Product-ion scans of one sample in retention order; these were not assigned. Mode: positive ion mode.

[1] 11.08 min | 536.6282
Mass|Rel. Int.
90.978|30
123.039|64
193.086|29
219.100|46
237.109|33
254.284|56
256.266|44
278.148|38
280.263|42
282.275|100
284.323|46
335.143|39
351.178|53
357.147|32
472.267|30
481.255|30
533.324|64
533.569|93
534.567|60

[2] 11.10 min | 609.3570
Mass|Rel. Int.
107.963|10
177.114|14
179.069|10
181.084|12
195.095|10
223.096|12
481.247|10
525.296|10
606.312|10
606.666|10
607.072|11
607.316|100

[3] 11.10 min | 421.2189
Mass|Rel. Int.
90.973|35
123.037|39
149.024|46
151.112|40
179.064|35
193.084|69
227.020|35
394.294|43
418.189|36
418.302|37
419.200|100
419.259|47

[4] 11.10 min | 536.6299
Mass|Rel. Int.
104.993|22
137.055|23
197.077|23
236.102|19
237.109|30
249.164|25
254.281|24
261.153|21
281.107|20
281.294|20
282.279|45
297.134|28
404.186|27
408.769|19
421.214|25
421.281|19
477.236|19
481.259|56
533.569|100
534.248|20
534.570|25

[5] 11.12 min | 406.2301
Mass|Rel. Int.
163.111|27
177.087|37
193.085|27
195.098|32
215.090|27
221.111|42
223.092|28
237.107|53
237.148|29
251.134|31
277.149|33
287.171|30
291.153|36
293.188|25
312.047|30
319.137|33
320.229|25
347.145|43
349.160|52
349.191|34
351.143|25
351.173|28
360.320|81
389.269|25
391.194|100
403.274|51
403.304|45
404.223|43

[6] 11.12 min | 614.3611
Mass|Rel. Int.
123.042|14
209.083|12
265.101|14
319.133|15
329.158|12
367.171|13
385.094|12
419.158|12
582.312|25
611.327|100
611.540|22
612.326|43
612.530|14

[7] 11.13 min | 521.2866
Mass|Rel. Int.
89.063|21
181.046|12
181.079|16
208.110|16
211.094|15
237.108|16
251.126|18
265.111|13
307.193|14
309.115|17
347.000|12
383.191|15
437.227|16
518.342|20
519.256|100

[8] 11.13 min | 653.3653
Mass|Rel. Int.
133.082|70
177.084|67
221.112|64
246.996|55
251.106|69
326.277|55
341.149|64
407.196|74
465.240|61
569.301|66
650.276|55
650.426|100

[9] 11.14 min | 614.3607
Mass|Rel. Int.
90.975|17
187.070|13
195.100|14
209.076|17
251.124|12
267.120|17
569.465|13
583.318|15
610.324|16
611.330|100
612.320|49

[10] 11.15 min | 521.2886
Mass|Rel. Int.
79.054|23
121.062|36
163.070|29
184.977|32
193.085|34
216.091|30
309.158|27
321.151|28
451.212|29
461.211|28
519.255|100

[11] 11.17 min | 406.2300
Mass|Rel. Int.
71.085|34
123.042|94
151.034|34
179.070|35
235.093|47
237.109|43
263.125|51
265.102|60
291.147|51
293.133|93
347.181|78
349.189|69
351.180|100
365.229|54
391.184|91
403.242|34
403.319|39
404.224|52
404.277|54

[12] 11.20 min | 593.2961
Mass|Rel. Int.
123.044|24
191.066|15
221.078|14
265.105|17
291.151|15
299.141|16
308.170|16
310.302|17
321.165|14
489.083|16
525.281|100
526.293|33
560.301|25
560.795|19
590.364|14
590.423|22
591.326|20
591.350|27

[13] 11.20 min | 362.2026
Mass|Rel. Int.
90.979|57
163.072|33
182.963|31
191.105|30
193.078|47
223.089|49
277.134|34
305.077|31
305.155|44
306.131|34
307.155|61
347.166|100
348.164|33
359.197|31
360.185|48

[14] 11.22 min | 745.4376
Mass|Rel. Int.
123.044|54
166.085|64
181.083|39
188.100|46
235.797|46
237.109|70
254.140|52
267.122|38
327.139|43
427.223|41
551.323|38
569.307|36
587.244|34
609.336|44
610.325|43
613.341|51
657.363|44
658.353|39
685.434|94
686.425|39
703.409|39
743.395|100

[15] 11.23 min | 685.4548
Mass|Rel. Int.
685.428|100

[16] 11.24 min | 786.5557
Mass|Rel. Int.
122.096|19
123.095|1
124.086|100
125.089|6
439.209|1
495.261|16
496.265|5
551.323|19
552.327|8
553.331|1
604.333|1
607.386|31
608.387|21
609.396|2
663.447|39
664.450|18
665.453|3
784.194|1

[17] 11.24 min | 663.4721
Mass|Rel. Int.
109.062|1
181.081|1
235.128|2
311.295|3
323.150|1
356.204|1
383.141|5
439.199|19
440.202|5
495.261|100
496.263|27
497.266|8
551.262|3
551.323|73
552.326|30
553.326|5
554.320|1
597.298|2
607.386|43
608.392|11
609.389|5
610.397|2
660.031|2
660.352|3
661.310|1

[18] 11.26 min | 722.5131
Mass|Rel. Int.
495.263|6
496.268|2
551.323|9
552.327|4
607.385|11
608.387|5
663.447|8
664.451|3
685.428|100
686.430|31
687.437|3
703.435|1

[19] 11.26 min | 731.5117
Mass|Rel. Int.
69.045|8
70.046|2
236.216|2
347.183|2
409.925|2
449.180|1
607.386|2
663.436|2
685.415|3
685.445|4
686.432|67
687.435|100
688.437|21
689.440|5
705.433|2
728.390|2
728.445|2
729.326|4
729.381|17

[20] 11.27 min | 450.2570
Mass|Rel. Int.
111.084|34
123.042|42
223.087|30
235.132|36
277.138|44
293.132|44
337.236|53
349.192|60
391.209|42
391.239|31
428.287|37
435.217|63
447.205|44
447.287|100
448.221|37
448.274|46
448.345|46

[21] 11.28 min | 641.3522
Mass|Rel. Int.
144.074|62
179.002|52
267.116|40
283.260|91
311.158|38
311.294|56
471.234|47
601.480|58
638.329|91
639.272|48
639.326|100

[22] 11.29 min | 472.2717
Mass|Rel. Int.
115.963|39
123.042|40
125.018|35
177.130|34
209.073|49
237.107|56
271.106|39
283.116|35
317.102|34
335.143|41
337.130|34
405.193|44
469.239|57
469.299|100
470.316|38

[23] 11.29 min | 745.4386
Mass|Rel. Int.
193.119|41
209.076|40
449.251|31
569.310|34
613.337|46
685.429|100
687.442|37
693.796|31
743.325|30
743.392|64
743.485|31

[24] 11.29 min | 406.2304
Mass|Rel. Int.
90.977|60
177.086|50
179.104|34
231.130|34
233.112|38
235.090|100
235.128|35
237.107|90
277.138|35
337.170|33
347.178|50
349.152|80
349.188|53
350.164|39
351.142|59
360.322|58
391.182|78

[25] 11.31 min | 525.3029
Mass|Rel. Int.
90.976|8
177.085|8
179.065|11
181.046|8
233.073|7
237.107|17
307.147|6
387.218|6
403.189|7
407.207|6
494.798|6
522.301|13
522.596|63
523.266|100
523.602|16

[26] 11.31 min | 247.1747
Mass|Rel. Int.
66.034|4
83.061|7
107.059|20
124.086|100
125.092|7
148.087|23
163.097|6
165.113|8

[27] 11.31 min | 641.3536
Mass|Rel. Int.
311.294|60
499.734|37
570.310|66
571.315|53
582.316|65
589.815|35
638.337|63
639.322|100
639.369|54

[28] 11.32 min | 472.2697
Mass|Rel. Int.
149.055|77
173.076|100
209.081|74
293.131|84
305.095|95
311.148|81
337.199|73
337.989|83
407.202|95
466.370|87
469.235|82
469.295|96
470.208|99

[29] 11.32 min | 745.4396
Mass|Rel. Int.
144.075|33
474.303|44
561.376|31
573.908|33
609.320|41
647.962|30
658.357|29
685.421|50
714.397|31
742.396|35
743.400|100
743.935|31

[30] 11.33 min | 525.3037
Mass|Rel. Int.
90.976|10
121.061|9
123.040|12
124.046|9
137.056|9
163.068|11
207.100|15
208.096|8
219.101|12
251.124|10
263.143|8
295.151|18
393.210|13
437.241|8
465.249|8
494.271|10
522.588|54
523.208|15
523.273|100

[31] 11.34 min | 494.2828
Mass|Rel. Int.
90.974|54
123.037|27
124.085|34
177.088|43
181.078|33
186.993|27
187.031|31
197.077|34
205.081|33
221.114|31
237.108|45
277.141|27
279.118|28
325.163|34
392.274|26
421.173|28
435.227|35
437.224|49
491.215|36
491.254|87
491.292|100
492.233|35
492.268|32
492.310|52

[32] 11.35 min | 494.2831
Mass|Rel. Int.
123.040|81
195.095|36
201.081|41
211.061|35
226.070|42
236.103|39
236.136|41
237.105|55
249.146|40
251.116|44
309.162|41
321.128|35
336.810|35
423.233|53
435.224|56
437.227|82
491.237|61
491.267|88
491.307|100
492.296|58

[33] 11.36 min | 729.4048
Mass|Rel. Int.
221.137|3
467.815|2
583.314|2
685.427|100
686.429|58
687.429|11
688.432|2
688.985|2
692.888|2
727.397|5

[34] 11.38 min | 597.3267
Mass|Rel. Int.
115.958|28
123.039|41
164.984|30
178.998|97
180.981|71
194.996|89
197.011|51
213.003|31
229.005|53
267.090|23
267.119|29
291.154|24
323.146|34
325.154|25
333.165|26
349.169|25
363.171|31
519.264|26
526.279|29
527.290|22
567.303|27
595.301|100
595.367|30

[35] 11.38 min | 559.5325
Mass|Rel. Int.
90.976|100
123.041|79
311.138|74
370.182|63
495.267|78
501.382|67
519.258|68
557.249|99
557.491|86
557.561|75

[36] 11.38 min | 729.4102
Mass|Rel. Int.
237.074|2
324.177|2
369.159|3
383.197|3
411.172|2
469.731|2
685.427|100
686.436|47
687.439|16
688.433|5
692.385|4
726.376|3
727.362|4

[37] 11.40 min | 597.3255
Mass|Rel. Int.
123.043|25
124.090|27
164.982|50
179.000|97
180.978|60
181.084|23
193.084|27
194.995|58
209.072|24
210.989|24
213.005|26
228.999|42
249.080|55
249.114|24
277.137|24
281.104|21
291.156|23
293.103|30
353.155|25
419.220|24
526.280|41
594.302|100
595.298|92
595.383|38

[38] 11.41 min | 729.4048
Mass|Rel. Int.
221.114|5
365.191|4
481.252|4
620.955|4
657.354|4
675.043|4
685.430|100
686.433|74
687.434|28
688.428|5
692.379|6
692.880|5
704.057|3
725.664|3
727.362|6
727.474|4
727.564|4
727.618|4
727.693|4

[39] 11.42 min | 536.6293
Mass|Rel. Int.
73.045|1
123.043|1
181.083|1
237.106|1
254.246|1
254.275|1
281.294|19
282.277|100
283.281|19
284.279|1
295.127|1
299.302|15
300.306|6
465.232|1
475.319|1
481.266|1
521.246|1
533.567|3
534.400|1
534.572|1

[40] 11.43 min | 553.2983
Mass|Rel. Int.
116.990|6
123.041|15
137.055|7
179.072|7
181.080|8
195.096|6
237.098|7
239.115|8
251.118|9
277.136|8
295.148|10
298.350|8
307.153|7
308.156|7
311.140|5
331.185|6
333.167|6
349.156|6
368.221|6
482.253|6
483.256|7
550.282|10
550.622|100
551.217|7
551.258|22
551.332|12
551.623|40

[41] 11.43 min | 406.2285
Mass|Rel. Int.
107.965|42
137.055|53
163.074|92
183.064|39
233.116|41
237.104|57
251.129|40
261.113|41
281.171|40
289.104|38
291.150|70
323.149|45
335.222|43
337.159|46
349.162|100
391.188|64
404.233|44

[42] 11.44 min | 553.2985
Mass|Rel. Int.
64.976|5
123.039|7
137.056|5
167.039|5
235.128|7
237.105|5
279.111|7
282.133|4
298.344|5
307.148|5
311.149|6
355.073|5
389.191|5
463.257|5
550.279|14
550.626|100
551.277|18
551.354|11
551.625|42

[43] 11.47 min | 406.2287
Mass|Rel. Int.
121.060|49
181.082|58
193.082|54
209.077|50
223.087|58
233.084|54
251.121|46
291.157|46
315.176|55
349.199|100
353.123|49
391.191|89
403.285|79

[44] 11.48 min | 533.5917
Mass|Rel. Int.
249.103|4
251.123|4
281.304|6
282.246|5
282.279|100
283.279|5
284.330|8
295.148|5
299.301|18
309.161|4
349.227|5
530.268|10
531.257|9
531.382|10
531.438|4

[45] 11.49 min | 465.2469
Mass|Rel. Int.
123.040|38
141.022|33
163.077|41
195.096|38
199.001|40
221.128|38
235.091|39
237.107|40
249.109|35
251.129|29
265.101|29
277.141|44
293.137|37
343.168|32
347.174|59
405.212|34
408.165|35
463.214|100
463.295|80
463.375|63

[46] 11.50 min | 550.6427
Mass|Rel. Int.
90.977|11
123.041|21
193.082|15
195.059|9
205.078|10
218.079|10
219.099|10
223.089|11
231.050|9
325.166|9
381.185|13
410.073|10
481.255|100
493.227|10
506.367|9
516.270|17
528.277|16
547.344|24
548.592|20

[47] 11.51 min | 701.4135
Mass|Rel. Int.
153.053|15
158.963|21
166.092|16
237.109|17
239.128|15
299.061|15
301.174|16
569.300|26
613.333|37
623.327|16
642.327|17
643.341|17
643.380|15
648.382|16
697.655|17
698.337|18
699.368|100
699.473|19
699.555|23
699.871|16

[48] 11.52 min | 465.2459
Mass|Rel. Int.
117.962|22
137.057|35
181.080|28
193.081|47
203.105|22
209.076|24
221.077|28
237.109|39
262.995|23
291.122|32
347.183|25
377.190|24
379.169|24
381.208|25
419.207|29
435.208|24
462.227|54
463.225|70
463.279|100

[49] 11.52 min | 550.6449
Mass|Rel. Int.
89.059|12
181.107|14
205.122|13
231.057|12
237.104|12
269.140|12
277.101|13
295.141|15
298.344|16
307.104|12
353.150|13
405.192|21
451.286|15
481.255|100
482.262|23
483.014|16
516.291|17
547.325|22
547.953|14
548.328|12

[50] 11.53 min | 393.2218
Mass|Rel. Int.
179.101|7
279.156|6
335.145|8
335.173|8
335.217|6
391.202|100

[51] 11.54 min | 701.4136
Mass|Rel. Int.
123.040|30
271.055|26
281.056|24
339.135|23
525.268|25
545.157|24
613.335|28
635.296|28
671.374|29
690.380|23
697.622|39
699.374|100

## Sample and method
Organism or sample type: Homo sapiens
Instrument: maXis
Preparation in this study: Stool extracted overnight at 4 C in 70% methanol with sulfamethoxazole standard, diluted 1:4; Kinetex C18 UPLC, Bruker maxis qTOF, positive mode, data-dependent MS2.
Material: standard mix
Run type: standard
Title: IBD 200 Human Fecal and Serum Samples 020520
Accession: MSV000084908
